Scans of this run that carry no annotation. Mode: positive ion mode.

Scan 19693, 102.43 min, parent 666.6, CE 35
389.3:11 407.4:9 439.5:100 456.7:14 457.4:11 467.6:94 484.7:9 485.4:27 493.4:8 513.4:25 540.5:9 541.5:21 551.6:9 555.5:12 579.5:10 625.4:15 649.4:57 650.3:10

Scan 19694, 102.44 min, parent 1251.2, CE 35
729.6:4 743.6:19 937.8:9 981.7:31 995.7:50 1012.9:6 1234.0:100

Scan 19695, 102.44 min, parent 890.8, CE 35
373.3:23 374.3:72 375.3:54 391.2:20 398.0:25 472.5:22 492.6:25 553.7:24 589.7:20 626.8:26 627.4:100 638.8:24 643.3:52 668.3:24 681.0:35 696.8:25 817.4:48 873.6:28

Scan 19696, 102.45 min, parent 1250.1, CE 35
729.4:37 994.6:42 995.5:35 1092.3:100 1093.8:58 1146.8:80 1165.4:33

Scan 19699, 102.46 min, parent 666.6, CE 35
389.4:10 407.0:4 439.5:65 457.1:30 461.6:8 467.6:100 484.8:29 513.3:21 523.6:13 531.9:5 535.6:5 537.0:10 541.5:16 579.3:8 591.3:5 625.7:14 639.5:6 649.5:69

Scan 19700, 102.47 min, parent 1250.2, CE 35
401.3:14 415.5:7 418.8:8 743.5:18 815.4:12 937.8:24 995.8:100 1000.3:19 1012.9:6 1036.4:15 1057.3:28 1189.2:6 1206.1:21 1215.8:13 1220.5:14 1232.9:17 1233.7:35 1234.5:6

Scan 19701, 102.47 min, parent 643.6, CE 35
299.2:36 355.2:18 371.0:13 397.4:22 411.0:25 419.4:20 427.5:12 449.5:13 495.4:23 523.2:49 560.6:13 563.8:12 577.3:13 595.4:17 599.8:16 609.3:34 626.4:100 627.5:56

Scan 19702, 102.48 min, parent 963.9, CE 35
625.5:100 642.5:9 643.2:18 890.0:12

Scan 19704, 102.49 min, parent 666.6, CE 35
311.4:5 439.4:83 457.0:18 467.5:100 485.2:26 507.0:7 513.4:24 541.4:20 625.6:5 648.8:8 649.7:23

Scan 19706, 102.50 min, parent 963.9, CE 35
373.3:8 625.6:100 643.0:14 665.9:4 889.9:7

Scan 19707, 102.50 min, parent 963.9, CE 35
373.3:6 374.3:6 389.9:5 625.6:96 626.5:100 642.7:7 643.6:18 665.6:9 890.9:19

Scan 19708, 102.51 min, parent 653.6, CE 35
327.3:4 383.4:37 401.2:6 509.5:100 526.5:5 527.3:30 635.4:12

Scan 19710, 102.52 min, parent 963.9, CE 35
373.1:6 429.8:6 625.5:100 642.9:37 680.6:5 890.0:12

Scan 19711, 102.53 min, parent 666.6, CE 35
369.3:4 439.5:100 457.0:31 467.5:96 485.1:35 513.4:17 541.4:19 649.6:13

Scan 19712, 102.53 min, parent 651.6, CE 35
226.9:6 351.0:6 353.4:30 369.3:25 451.3:6 463.2:5 479.5:24 480.6:11 521.7:7 563.5:31 564.6:11 577.6:100 591.3:6 595.3:27 604.3:5 616.1:9 633.4:29 634.3:5

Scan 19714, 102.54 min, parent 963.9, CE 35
373.4:5 429.5:5 625.5:100 626.5:68 642.8:24 643.9:15 666.1:5 666.9:6 889.9:5 890.9:16

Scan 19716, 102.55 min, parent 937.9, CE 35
317.1:6 333.4:8 417.2:100 431.2:56 434.9:11 435.6:7 591.7:7 625.6:29 643.5:21 685.6:31 736.0:8 773.8:13 787.3:8 817.4:6 900.8:7 902.2:11 919.7:37 920.3:15

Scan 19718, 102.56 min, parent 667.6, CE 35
439.5:100 457.1:31 467.5:93 485.1:24 513.4:24 541.4:26 649.8:4

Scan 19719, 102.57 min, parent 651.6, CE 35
265.4:4 351.3:14 353.4:18 369.3:27 479.5:18 535.4:5 563.5:26 577.7:100 591.5:7 595.2:27 617.3:4 632.9:6 633.7:12

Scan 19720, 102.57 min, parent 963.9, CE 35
373.1:9 625.5:100 626.5:71 643.2:15 644.1:13 666.2:6 890.0:16 890.9:14

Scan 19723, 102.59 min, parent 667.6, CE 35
439.5:100 457.1:39 465.3:4 467.6:100 485.0:28 495.4:5 513.4:31 541.4:24 649.1:16

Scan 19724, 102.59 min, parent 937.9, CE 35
350.5:8 375.1:7 415.4:6 417.3:100 429.4:6 431.1:69 433.2:9 458.1:13 625.5:42 643.1:20 655.8:7 667.8:9 685.7:9 724.4:8 761.9:6 765.6:7 863.8:8 919.4:36

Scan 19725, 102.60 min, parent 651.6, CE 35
311.1:12 351.3:9 353.3:24 368.7:8 369.4:25 477.4:4 479.3:16 563.6:24 577.7:100 595.1:22 595.7:10 633.6:14

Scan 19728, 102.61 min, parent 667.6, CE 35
439.5:99 456.6:5 457.3:27 467.5:100 485.1:33 513.4:23 541.4:25 649.3:8

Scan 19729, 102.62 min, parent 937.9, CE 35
361.1:12 391.1:16 417.2:100 431.2:45 583.6:14 625.6:94 639.4:15 666.2:14 668.7:17 679.4:36 685.3:16 687.4:20 699.4:13 863.9:24 877.8:28 891.8:14 919.9:19 920.9:32

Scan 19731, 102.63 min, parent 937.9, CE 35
327.6:8 373.2:7 417.2:100 418.1:33 429.5:15 431.2:31 432.1:9 493.5:8 612.4:7 625.5:80 626.5:52 643.3:13 649.8:15 670.3:8 685.6:9 713.6:7 907.5:13 920.7:18

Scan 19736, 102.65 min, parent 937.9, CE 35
373.3:8 417.2:99 418.2:18 429.1:7 430.7:17 431.3:50 432.4:9 435.1:14 599.5:7 625.5:100 626.5:48 643.0:19 643.7:30 644.4:10 686.3:18 864.2:13 864.9:16 920.7:10

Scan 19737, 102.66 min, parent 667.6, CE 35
439.4:78 440.5:63 457.1:23 458.2:13 467.5:100 468.6:58 485.3:30 486.2:10 513.4:16 514.4:8 523.4:4 541.6:17 542.6:7 650.6:9

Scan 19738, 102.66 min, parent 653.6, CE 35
265.2:19 323.4:31 373.2:29 383.3:100 389.3:47 423.1:16 443.3:18 509.3:36 510.0:15 523.6:64 537.5:62 554.9:18 563.7:17 565.4:33 579.6:27 600.0:18 635.5:70 636.4:16

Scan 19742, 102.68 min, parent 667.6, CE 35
439.5:100 440.5:35 457.2:31 458.2:11 467.5:95 468.6:49 485.2:25 486.2:15 513.4:17 514.4:11 541.4:24 542.5:10

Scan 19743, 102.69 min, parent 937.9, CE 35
372.0:11 373.2:11 417.3:41 418.2:10 430.8:13 433.3:11 446.4:12 511.4:9 592.6:10 625.5:100 626.6:98 643.2:38 644.1:10 665.8:8 685.7:15 864.3:11 864.9:19 920.7:14

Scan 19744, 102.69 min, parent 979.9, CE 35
751.9:97 779.8:100 853.4:7 961.6:4

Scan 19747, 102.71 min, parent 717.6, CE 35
243.4:9 321.2:24 367.3:5 383.3:100 401.1:14 457.3:15 555.2:5 571.5:19 573.6:84 591.5:12 595.5:7 611.6:13 629.6:15 630.5:5 647.5:12 699.0:20 699.6:13 700.3:35

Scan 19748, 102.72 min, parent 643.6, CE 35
372.1:15 373.2:29 406.5:27 408.4:15 415.1:19 487.3:22 494.1:21 520.4:31 554.4:17 555.5:48 562.5:27 576.4:35 597.6:23 605.4:16 612.3:42 616.7:31 625.5:100 626.6:15

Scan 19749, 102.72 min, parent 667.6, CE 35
351.7:4 439.4:100 440.5:50 454.8:4 456.9:16 457.8:15 467.5:91 468.6:55 484.9:21 486.1:18 495.4:4 505.9:5 513.5:10 514.5:17 537.1:5 541.4:18 542.4:15 608.2:6

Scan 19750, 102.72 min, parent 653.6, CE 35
219.2:27 240.3:21 295.1:19 355.5:22 369.2:18 383.4:56 401.3:40 443.3:17 467.6:21 502.6:19 509.3:31 523.6:27 537.7:23 540.9:40 593.7:36 610.4:18 620.1:19 635.2:100

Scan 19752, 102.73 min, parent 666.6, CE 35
283.9:36 432.5:37 462.3:31 476.4:33 495.3:100 507.4:34 521.2:31 536.5:56 539.5:39 579.5:41 592.9:27 603.3:43 620.4:38 632.8:38 643.1:33 647.8:63 648.7:98 649.4:74

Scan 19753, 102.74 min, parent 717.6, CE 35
321.3:24 383.4:62 401.1:12 457.3:15 460.6:5 503.3:9 517.5:5 571.6:14 573.6:100 589.2:7 591.2:6 611.5:16 612.7:5 629.7:31 647.5:8 699.0:9 699.6:16 700.4:24

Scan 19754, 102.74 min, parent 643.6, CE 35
332.2:17 422.4:23 427.5:26 453.4:14 455.3:21 486.5:18 491.1:15 512.6:15 562.5:24 576.3:36 580.7:25 590.3:19 605.4:39 608.0:16 612.4:46 625.3:100 626.4:40 643.7:32

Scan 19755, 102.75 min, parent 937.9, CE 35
374.2:5 417.1:9 418.4:10 419.3:8 431.2:12 533.3:4 625.5:33 626.5:100 627.5:65 643.3:20 644.4:24 645.3:10 865.2:4 865.9:11 895.6:5 921.7:8

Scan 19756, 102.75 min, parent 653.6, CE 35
355.5:18 369.2:47 383.4:100 387.2:21 389.4:38 442.9:15 471.5:12 523.6:67 537.7:45 540.8:25 541.5:24 555.2:48 559.6:12 565.5:54 579.6:12 591.8:12 617.6:19 635.6:76

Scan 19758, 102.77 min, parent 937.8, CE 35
373.3:8 429.4:8 625.5:100 642.9:21 864.0:16

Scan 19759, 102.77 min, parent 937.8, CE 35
390.9:5 417.3:5 625.4:69 626.5:100 642.8:12 643.8:13 864.3:5 865.1:9

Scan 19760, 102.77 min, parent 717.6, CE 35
321.3:16 383.4:67 401.1:15 457.3:14 545.5:6 571.7:7 573.6:100 591.5:5 592.3:4 601.3:4 611.7:11 629.4:23 643.5:4 647.5:6 656.5:4 699.1:13 699.7:13 700.3:21

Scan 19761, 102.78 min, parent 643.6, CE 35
298.1:16 377.3:19 408.3:13 439.2:15 508.3:59 529.2:13 555.5:32 558.3:16 575.8:28 576.5:63 585.3:14 593.9:19 605.6:51 607.3:56 608.3:41 612.3:77 625.3:100 626.2:36

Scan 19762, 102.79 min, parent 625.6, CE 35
311.3:8 313.3:10 351.2:13 369.4:24 373.3:57 391.2:11 423.2:9 480.4:9 538.0:8 551.6:100 565.5:7 569.0:37 575.5:9 579.5:7 589.7:8 591.8:9 606.7:23 607.7:26

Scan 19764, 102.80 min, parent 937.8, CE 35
373.3:7 429.4:6 625.5:100 642.5:5 643.1:16 863.9:12

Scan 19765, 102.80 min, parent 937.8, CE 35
373.3:10 374.4:5 416.9:4 429.4:7 430.3:7 625.5:90 626.6:100 642.3:8 643.1:21 643.8:10 644.5:8 665.6:5 666.5:11 863.9:8 864.9:13

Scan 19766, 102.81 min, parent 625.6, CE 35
295.0:4 311.3:4 339.2:4 351.3:12 355.1:8 369.3:28 371.2:6 373.2:100 389.2:5 391.1:10 414.2:11 517.5:5 551.5:60 568.9:19 569.5:10 590.4:4 607.5:11 608.7:6

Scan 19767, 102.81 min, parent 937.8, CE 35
373.4:5 374.2:7 375.4:5 417.2:14 429.7:4 430.4:5 431.5:7 625.6:38 626.5:81 627.6:100 642.6:9 643.6:6 644.4:13 645.3:8 865.0:12 866.0:12 921.7:6

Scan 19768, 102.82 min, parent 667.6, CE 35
411.5:49 429.1:21 439.4:78 457.1:26 462.5:11 467.5:100 479.4:14 484.5:14 485.2:31 495.5:72 513.4:40 518.3:8 541.5:7 579.3:13 608.4:8 648.5:14 649.4:38 650.2:7

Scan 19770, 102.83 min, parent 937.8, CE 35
373.3:9 429.4:7 625.5:100 642.7:17 643.4:8 665.9:4 863.9:14

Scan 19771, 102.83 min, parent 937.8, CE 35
373.2:7 417.3:6 429.3:9 625.5:100 626.6:64 642.9:26 643.9:11 666.2:5 864.0:14 865.0:11

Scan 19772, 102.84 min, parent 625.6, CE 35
295.1:7 333.3:6 348.5:5 351.3:15 369.1:43 373.3:8 391.3:8 414.1:6 439.1:6 509.4:5 551.6:100 559.5:5 565.3:5 568.5:15 569.2:34 580.4:5 606.5:5 607.5:14

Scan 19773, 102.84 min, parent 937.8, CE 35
373.4:4 374.2:4 418.2:4 430.3:7 431.4:5 625.7:42 626.6:100 627.6:77 644.0:12 645.1:17 667.7:4 864.9:15 866.1:25

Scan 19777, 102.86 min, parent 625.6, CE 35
327.0:6 351.3:26 369.3:62 370.5:7 373.3:36 374.3:16 391.0:6 477.5:60 503.5:5 551.5:100 552.7:30 554.3:5 559.6:24 569.3:26 570.0:19 595.3:14 608.4:14 609.5:6

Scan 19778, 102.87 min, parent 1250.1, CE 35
431.9:4 938.0:100 1061.3:7 1217.4:6 1234.2:6

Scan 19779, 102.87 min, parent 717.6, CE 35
321.2:20 322.4:5 383.4:33 384.4:9 400.9:8 402.2:4 571.6:9 573.5:100 574.6:57 589.1:5 591.3:5 592.2:4 611.6:8 612.6:5 629.7:15 630.7:5 699.7:4

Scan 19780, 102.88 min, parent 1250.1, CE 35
937.8:100 938.9:25 995.7:10 1176.1:6 1233.8:20

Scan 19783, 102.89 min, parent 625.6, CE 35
311.2:10 351.3:27 352.3:6 369.3:48 370.4:9 373.3:45 374.3:32 391.2:13 392.3:9 477.5:44 495.5:8 551.6:100 552.6:40 559.6:10 569.2:51 570.4:18 595.1:18 608.7:11

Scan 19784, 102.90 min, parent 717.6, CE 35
321.3:25 322.2:6 383.4:34 384.5:9 401.1:9 571.6:8 572.6:8 573.6:100 574.6:57 591.3:14 611.6:14 622.5:4 629.8:14 630.7:9 700.1:16

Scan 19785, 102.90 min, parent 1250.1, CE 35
937.8:100 938.9:13 981.7:5 995.9:14 1234.0:20

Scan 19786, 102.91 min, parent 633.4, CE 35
461.4:13 479.3:10 489.4:7 501.4:14 502.5:4 507.4:18 597.5:5 615.5:100 616.6:31

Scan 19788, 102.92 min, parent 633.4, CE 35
461.4:13 479.4:10 489.3:6 501.4:16 502.5:5 507.5:17 597.5:6 615.5:100 616.6:32

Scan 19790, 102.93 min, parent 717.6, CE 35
243.2:6 321.2:29 322.3:8 383.3:54 384.4:11 401.0:10 517.7:6 572.7:7 573.5:100 574.6:86 591.3:8 611.6:9 612.6:11 629.6:12 630.6:16 700.0:6 700.7:6 701.4:6

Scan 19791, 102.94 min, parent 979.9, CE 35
429.4:4 723.8:100 751.8:61 765.7:6 779.9:37 797.3:4 807.9:88 962.1:6

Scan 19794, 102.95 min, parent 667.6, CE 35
411.5:57 429.1:15 439.4:53 457.1:14 467.5:100 485.1:39 495.5:62 513.2:21 569.4:16 649.8:4

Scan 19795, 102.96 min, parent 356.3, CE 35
118.0:48 183.0:22 184.1:6 309.5:6 310.2:47 337.7:21 338.3:100

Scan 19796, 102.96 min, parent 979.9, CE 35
429.5:6 723.8:97 751.8:77 779.7:49 797.6:6 807.9:100 881.4:8

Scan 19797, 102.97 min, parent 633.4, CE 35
461.3:9 479.3:11 501.5:15 507.4:18 597.7:8 615.5:100 616.5:34

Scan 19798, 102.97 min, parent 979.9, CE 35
723.8:100 724.8:64 751.8:75 752.8:68 779.8:37 780.9:31 798.6:8 807.8:59 808.9:74 945.0:5 962.9:10

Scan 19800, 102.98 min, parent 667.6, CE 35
411.5:40 429.1:11 439.5:57 456.7:5 457.3:15 467.6:100 485.1:44 495.4:50 513.0:16 569.4:10

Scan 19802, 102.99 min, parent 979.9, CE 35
669.5:9 723.7:79 724.8:62 751.7:78 752.9:100 779.8:32 780.9:40 807.8:80 808.8:73 885.8:4 962.7:6

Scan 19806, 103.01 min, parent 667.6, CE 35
411.5:38 429.2:4 439.5:65 456.6:4 457.3:17 467.5:100 485.2:42 495.6:32 513.1:13 569.5:9

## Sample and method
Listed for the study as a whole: food metagenome, blank sample
Mass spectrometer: LTQ-FT (Thermo Fisher Scientific)
Sample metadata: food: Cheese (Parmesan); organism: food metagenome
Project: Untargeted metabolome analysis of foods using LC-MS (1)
